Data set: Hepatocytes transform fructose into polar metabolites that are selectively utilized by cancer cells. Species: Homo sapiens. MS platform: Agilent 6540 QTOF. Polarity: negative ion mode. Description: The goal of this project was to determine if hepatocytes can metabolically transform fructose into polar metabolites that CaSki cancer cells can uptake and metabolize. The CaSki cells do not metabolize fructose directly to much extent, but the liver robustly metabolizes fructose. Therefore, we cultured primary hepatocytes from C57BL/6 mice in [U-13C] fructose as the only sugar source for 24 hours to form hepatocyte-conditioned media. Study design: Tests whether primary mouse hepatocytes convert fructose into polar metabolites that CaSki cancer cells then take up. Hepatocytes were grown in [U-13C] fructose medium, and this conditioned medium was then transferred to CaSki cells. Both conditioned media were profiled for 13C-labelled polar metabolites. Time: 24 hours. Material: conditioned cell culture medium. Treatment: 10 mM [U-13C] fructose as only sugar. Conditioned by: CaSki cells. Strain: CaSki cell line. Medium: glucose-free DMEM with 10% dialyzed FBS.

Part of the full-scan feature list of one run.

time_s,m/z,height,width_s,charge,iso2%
379,192.056,5.0e3,16,-,-
379,189.046,4.3e3,16,-,-
379,190.050,3.9e3,17,-,-
380,288.975,2.4e3,12,-,-
382,108.903,2.4e4,67,-,-
382,246.064,6.5e3,72,-,-
383,217.035,3.6e3,31,-,-
383,273.100,2.7e3,15,-,-
384,208.938,4.2e4,36,-,-
384,174.961,1.1e4,55,-,-
384,288.912,2.4e3,5,-,-
385,52.980,4.0e4,75,-,-
385,110.900,1.7e4,70,-,-
385,685.208,1.6e4,12,1,20
385,209.937,5.3e3,36,-,-
385,187.099,5.1e3,9,-,-
386,247.059,2.3e3,8,-,-
387,139.045,1.6e4,9,-,-
387,135.031,1.0e4,10,-,-
387,264.036,8.2e3,7,-,-
387,138.041,3.2e3,8,-,-
387,136.036,2.8e3,9,-,-
388,226.061,4.5e4,6,1,-
388,131.048,3.1e4,7,-,-
388,167.026,2.8e4,7,-,-
388,262.038,2.2e4,6,-,-
388,232.068,2.0e4,8,1,8
388,222.051,1.6e4,8,-,-
388,154.089,1.3e4,7,1,-
388,169.023,9.5e3,7,-,-
388,289.054,9.4e3,10,-,-
388,325.030,6.1e3,10,1,44
388,225.057,5.8e3,6,-,-
388,132.045,3.1e3,8,-,-
388,261.034,2.6e3,7,-,-
388,168.035,2.2e3,7,-,-
389,173.059,2.5e5,6,1,2
389,209.036,9.5e4,6,1,34
389,266.053,4.7e3,7,-,-
389,155.049,4.0e3,7,-,-
389,88.041,3.7e3,6,-,-
389,197.043,3.2e3,7,-,-
389,288.058,3.0e3,12,-,-
389,191.026,2.6e3,6,-,-
389,324.036,2.1e3,6,-,-
390,136.868,4.9e3,4,-,-
390,165.044,2.0e3,7,-,-
391,134.867,1.1e4,91,-,-
392,136.924,3.2e3,8,-,-
392,359.145,2.6e3,6,-,-
392,74.962,2.5e3,14,-,-
392,169.837,2.0e3,13,-,-
394,114.057,9.7e3,11,1,-
394,194.992,2.4e3,48,-,-
396,198.908,3.2e3,17,-,-
397,118.959,4.1e3,24,-,-
397,182.990,2.1e3,111,-,-
398,160.952,2.1e4,24,-,-
398,394.980,2.5e3,87,-,-
399,116.961,3.5e4,28,-,-
399,72.970,2.2e3,20,-,-
401,144.980,4.7e3,41,-,-
403,182.934,3.2e3,19,-,-
403,139.045,3.1e3,10,-,-
403,162.953,2.4e3,18,-,-
405,348.873,5.7e3,47,-,-
405,123.903,4.0e3,87,-,-
407,346.875,7.5e3,49,-,-
407,573.121,5.4e3,16,1,27
409,100.005,1.1e4,100,-,-
410,219.052,2.1e3,8,-,-
411,125.901,3.5e3,73,-,-
414,286.090,5.9e3,63,-,-
416,238.982,2.5e3,41,-,-
417,267.029,6.9e3,34,-,-
417,129.993,3.4e3,27,-,-
417,224.058,2.6e3,13,-,-
418,144.984,2.5e3,13,-,-
419,220.053,5.0e4,28,-,-
419,409.120,6.3e3,23,-,-
420,221.057,1.1e6,28,-,-
420,192.002,4.3e3,31,-,-
421,157.039,1.1e4,14,-,-
421,285.048,5.5e3,10,-,-
421,73.019,2.4e3,27,-,-
421,104.038,2.3e3,8,-,-
421,564.236,2.0e3,28,-,-
422,223.054,3.5e5,28,-,-
422,174.000,7.1e3,25,-,-
422,285.043,5.3e3,31,-,-
422,225.057,4.9e3,30,-,-
422,314.123,2.6e3,31,-,-
422,348.164,2.3e3,31,-,-
422,298.068,2.2e3,26,-,-
422,205.023,2.0e3,19,-,-
423,149.057,6.7e4,25,-,-
423,61.021,5.2e4,25,-,-
423,222.053,2.0e4,31,-,-
423,90.020,1.3e4,25,-,-
423,166.061,9.8e3,51,-,-
423,158.037,8.4e3,29,-,-
423,117.039,4.7e3,27,-,-
423,148.053,3.9e3,23,-,-
423,355.185,3.5e3,44,-,-
423,122.046,2.5e3,26,-,-
423,169.074,2.1e3,16,-,-
423,289.053,2.0e3,5,-,-
424,185.079,7.5e5,25,1,1
424,92.036,5.6e5,25,1,1
424,167.068,1.4e5,25,-,-
424,118.043,7.7e4,25,-,-
424,123.050,5.9e4,25,-,-
424,371.164,4.3e4,21,1,4
424,184.076,3.7e4,24,-,-
424,136.054,3.5e4,24,-,-
424,61.988,2.7e4,28,-,-
424,328.102,6.8e3,48,-,-
424,565.235,4.9e3,24,-,-
424,131.046,4.6e3,27,-,-
424,281.077,3.4e3,35,-,-
424,396.168,2.5e3,26,-,-
424,135.048,2.1e3,24,-,-
424,393.146,2.0e3,26,-,-
425,74.024,7.4e4,25,-,-
425,105.039,4.3e4,25,-,-
425,154.065,3.4e4,25,-,-
425,91.032,1.4e4,27,-,-
425,479.264,6.4e3,33,-,-
425,370.160,5.1e3,19,-,-
425,207.061,4.9e3,31,-,-
425,247.072,2.7e3,28,-,-
426,248.075,4.8e4,30,-,-
426,110.047,8.3e3,23,-,-
426,309.108,2.7e3,14,-,-
428,413.122,2.8e3,20,-,-
430,366.155,4.8e5,13,1,2
430,379.150,2.2e5,29,1,3
430,378.152,7.5e4,29,-,-
430,377.149,7.0e3,27,-,-
431,365.151,2.3e4,14,-,-
431,404.114,7.2e3,11,-,-
431,388.136,2.3e3,14,-,-
432,180.069,8.7e4,13,1,2
432,573.121,3.6e3,14,1,22
432,399.101,3.4e3,12,1,-
433,218.030,4.4e3,9,-,-
433,202.053,2.0e3,14,-,-
433,129.994,2.0e3,8,-,-
434,165.024,3.7e3,14,-,-
436,142.017,6.0e3,48,-,-
437,289.053,2.9e3,22,-,-
438,250.067,3.0e3,13,-,-
439,251.066,2.1e4,12,-,-
440,245.045,9.1e3,13,-,-
441,244.988,3.5e3,28,-,-
441,394.980,2.9e3,276,-,-
448,160.952,1.7e4,76,-,-
450,201.074,9.3e3,13,-,-
450,200.071,2.2e3,10,-,-
450,72.970,2.0e3,30,-,-
451,195.054,7.1e3,12,1,18
451,198.064,6.3e3,14,-,-
455,76.971,3.2e3,296,-,-
455,182.934,3.0e3,67,-,-
456,198.908,2.2e3,53,-,-
460,381.166,6.7e3,14,-,-
461,225.067,2.7e3,15,-,-
462,187.095,1.9e4,12,-,-
462,380.166,2.6e3,12,-,-
462,181.074,2.1e3,17,-,-
464,250.089,2.5e3,15,-,-
464,350.126,2.3e3,13,-,-
469,144.979,5.1e3,159,-,-
470,56.996,3.2e3,146,-,-
471,170.060,1.5e4,12,-,-
484,100.987,1.6e4,206,-,-
486,172.962,2.2e3,31,-,-
490,295.046,2.9e4,12,1,11
496,339.907,6.3e3,294,-,-
499,337.909,1.3e4,297,-,-
506,295.039,2.0e3,14,-,-
508,304.138,1.3e4,14,1,-
508,259.095,6.8e3,13,1,-
508,74.025,5.4e3,10,-,-
508,298.118,3.6e3,15,1,-
508,275.070,2.3e3,14,-,-
509,118.052,1.4e5,10,1,1
509,292.020,4.8e3,13,-,-
509,237.118,2.9e3,7,-,-
509,214.045,2.0e3,12,-,-
510,124.009,5.4e3,11,-,-
514,328.118,5.3e3,11,-,-
521,204.037,4.0e3,14,-,-
527,172.963,2.5e3,41,-,-
528,175.062,2.5e3,15,-,-
528,130.066,2.0e3,9,-,-
530,91.051,2.8e3,8,-,-
532,154.064,2.4e4,21,-,-
532,217.064,2.4e3,22,-,-
535,155.067,2.2e3,23,-,-
539,318.100,1.1e4,10,1,5
539,171.008,3.8e3,12,-,-
539,309.136,3.1e3,13,1,-
540,321.109,2.2e3,12,-,-
540,194.990,2.0e3,17,-,-
543,163.054,6.1e3,9,-,-
543,165.058,2.5e3,10,-,-
544,161.048,1.0e4,10,-,-
546,306.080,7.7e3,11,1,25
548,267.016,3.8e3,11,-,-
550,240.004,2.6e3,10,-,-
552,146.048,8.7e4,9,1,28
552,149.058,8.4e3,11,-,-
552,150.061,6.7e3,11,-,-
552,151.063,2.5e3,11,-,-
552,288.975,2.1e3,35,-,-
553,452.100,1.8e4,10,1,13
554,320.014,2.0e3,13,-,-
555,194.992,2.0e3,35,-,-
556,173.059,2.3e4,10,1,7
556,188.059,6.9e3,10,-,-
556,190.064,2.2e3,10,-,-
559,131.048,2.8e3,12,-,-
561,265.087,4.7e3,11,1,-
561,560.880,4.4e3,274,-,-
564,235.957,2.0e3,17,-,-
565,231.000,3.4e3,9,-,-
565,172.963,2.2e3,21,-,-
566,230.997,2.9e3,18,-,-
568,145.015,7.3e3,14,-,-
568,172.027,5.4e3,13,-,-
568,293.179,3.8e3,122,-,-
569,132.033,3.5e3,8,-,-
569,159.031,2.1e3,12,-,-
575,363.987,3.1e3,25,-,-
576,366.997,3.5e3,22,-,-
576,176.049,2.6e3,11,-,-
577,174.043,7.9e3,8,-,-
577,129.021,2.9e3,11,-,-
579,104.037,2.3e3,12,-,-
580,112.042,6.1e4,14,1,10
581,190.021,1.1e5,14,-,-
581,193.031,1.1e5,13,1,5
581,115.052,5.8e4,14,1,-
581,192.025,1.6e4,14,-,-
581,381.047,9.5e3,11,1,-
581,387.067,9.2e3,11,1,-
581,146.031,4.5e3,13,-,-
581,149.040,4.1e3,16,-,-
581,383.051,3.4e3,10,-,-
582,384.057,1.7e4,11,1,23
587,759.187,3.5e3,11,1,-
589,175.026,5.4e3,7,-,-
589,181.048,2.2e3,9,-,-
590,178.038,4.5e3,8,-,-
593,199.972,2.0e3,11,-,-
594,88.989,5.3e3,59,-,-
597,174.043,1.9e4,10,-,-
597,166.017,2.9e3,11,-,-
598,117.020,1.3e4,8,1,20
598,103.005,4.6e3,16,-,-
600,238.982,3.7e3,113,-,-
601,174.089,1.8e4,10,1,-
606,562.878,2.3e3,238,-,-
606,324.980,2.0e3,34,-,-
608,102.029,1.4e4,12,-,-
608,104.035,4.9e3,11,-,-
609,145.016,4.0e5,11,1,28
609,101.025,5.4e4,11,-,-
609,148.026,3.8e4,11,-,-
609,149.030,2.4e4,12,-,-
609,150.030,1.1e4,10,-,-
609,226.999,2.3e3,17,-,-
610,103.034,9.2e3,14,-,-
610,344.983,5.2e3,200,1,16
610,230.997,2.1e3,19,-,-
611,244.989,3.7e3,350,-,-
614,239.017,1.1e4,13,1,14
618,194.993,2.4e3,28,-,-
620,481.111,4.4e3,9,1,26
620,116.969,2.5e3,9,-,-
629,288.974,3.9e3,28,-,-
630,144.979,3.1e3,81,-,-
631,333.063,8.7e3,8,1,-
633,116.973,2.3e3,9,-,-
633,324.982,2.1e3,22,-,-
635,179.058,5.8e3,10,1,-
635,115.005,3.1e3,11,-,-
636,136.026,9.6e3,9,1,-
636,321.068,2.6e3,7,-,-
637,133.016,1.1e5,9,1,13
637,262.006,3.0e3,13,-,-
638,236.991,3.2e3,12,-,-
642,216.984,2.6e3,31,-,-
643,294.987,4.5e3,354,-,-
644,255.235,2.0e3,12,-,-
645,152.989,2.6e3,10,-,-
650,116.977,3.1e3,24,-,-
650,252.936,2.1e3,43,-,-
651,163.027,2.3e3,57,-,-
653,192.028,2.1e3,8,-,-
656,188.985,6.3e3,228,-,-
657,116.982,2.7e3,8,-,-
664,338.975,2.0e3,94,-,-
667,144.981,2.4e3,8,-,-
671,194.935,2.1e3,10,-,-
679,425.084,1.2e4,9,1,28
679,601.048,2.2e3,9,-,-
680,192.026,2.9e3,78,-,-
682,219.565,4.3e3,11,2,-
683,440.136,1.2e4,9,1,7
683,616.101,3.7e3,10,1,-
683,538.106,3.1e3,11,1,-
686,120.996,2.0e3,61,-,-
688,191.022,3.6e4,62,-,-
690,238.981,4.3e3,242,1,-
692,138.986,6.3e3,49,-,-
694,324.981,2.1e3,117,-,-
696,88.989,1.2e4,34,-,-
698,138.981,7.7e3,7,-,-
698,288.985,7.0e3,18,-,-
705,878.820,3.8e3,29,1,-
706,195.930,6.0e3,17,-,-
706,372.903,4.1e3,31,-,-
706,234.926,2.9e3,19,-,-
707,194.930,3.3e5,14,-,-
707,272.927,2.0e5,19,1,6
707,96.961,1.5e5,9,1,5
707,448.892,3.7e4,16,1,8
707,196.929,3.4e4,16,-,-
707,702.854,8.6e3,33,1,-
707,392.880,3.6e3,17,-,-
707,1230.747,2.4e3,13,1,-
707,176.918,2.3e3,9,-,-
707,550.838,2.0e3,24,-,-
708,174.959,5.7e5,30,1,1
708,350.924,1.7e5,29,-,-
708,156.948,9.6e3,22,-,-
708,1054.786,3.4e3,15,1,-
708,611.150,3.2e3,9,1,53
708,624.857,2.8e3,8,-,-
708,154.968,2.1e3,49,-,-
709,412.838,2.9e3,18,-,-
709,214.941,2.5e3,20,-,-
709,370.895,2.2e3,11,-,-
710,352.929,4.9e3,29,-,-
710,252.939,2.1e3,7,-,-
713,351.928,4.9e3,28,-,-
713,173.013,3.3e3,10,-,-
713,548.869,2.8e3,76,-,-
714,526.889,4.4e4,40,1,5
714,173.011,2.9e3,15,-,-
716,288.985,6.7e3,86,-,-
722,138.986,6.1e3,83,-,-
729,274.921,5.0e3,10,-,-
742,193.028,6.1e3,11,-,-
747,366.987,9.4e3,78,-,-
757,191.022,1.2e5,73,-,-
758,683.273,2.0e3,104,-,-
760,612.763,3.7e3,19,1,36
761,192.026,9.2e3,72,-,-
769,248.027,2.1e3,18,-,-
772,116.984,5.8e3,98,-,-
773,339.907,3.4e3,51,-,-
789,188.986,4.3e3,95,-,-
796,294.988,4.0e3,408,-,-
799,207.017,1.1e4,45,-,-
806,177.006,1.3e4,52,1,5
808,133.016,7.6e3,51,-,-
814,403.835,2.5e3,126,-,-
817,430.292,2.2e3,65,-,-
820,342.309,2.6e3,82,-,-
822,114.935,7.0e3,13,-,-
823,288.905,3.3e4,14,1,11
823,304.968,9.2e3,14,1,15
824,226.884,4.1e3,8,-,-
824,284.939,3.7e3,8,-,-
824,210.911,2.9e3,13,-,-
824,144.911,2.0e3,8,-,-
825,112.938,7.5e4,12,-,-
825,320.965,2.4e3,14,-,-
832,351.313,8.4e3,117,-,-
834,274.884,2.0e3,9,-,-
842,293.179,2.3e3,154,-,-
845,272.928,9.6e3,28,-,-
851,196.977,4.7e3,14,-,-
853,212.974,2.1e3,18,-,-
854,196.939,2.0e3,4,-,-
857,131.084,2.2e3,12,-,-
881,249.975,2.6e3,36,-,-
882,244.986,2.4e3,38,-,-
885,238.977,3.9e3,36,-,-
886,238.892,1.4e4,13,-,-
893,272.924,1.0e4,36,1,-
893,188.985,4.0e3,187,-,-
894,526.883,1.2e4,40,-,-
894,560.871,2.0e3,36,-,-
896,176.962,2.2e3,150,-,-
899,274.883,2.3e3,8,-,-
911,175.963,2.3e3,125,-,-
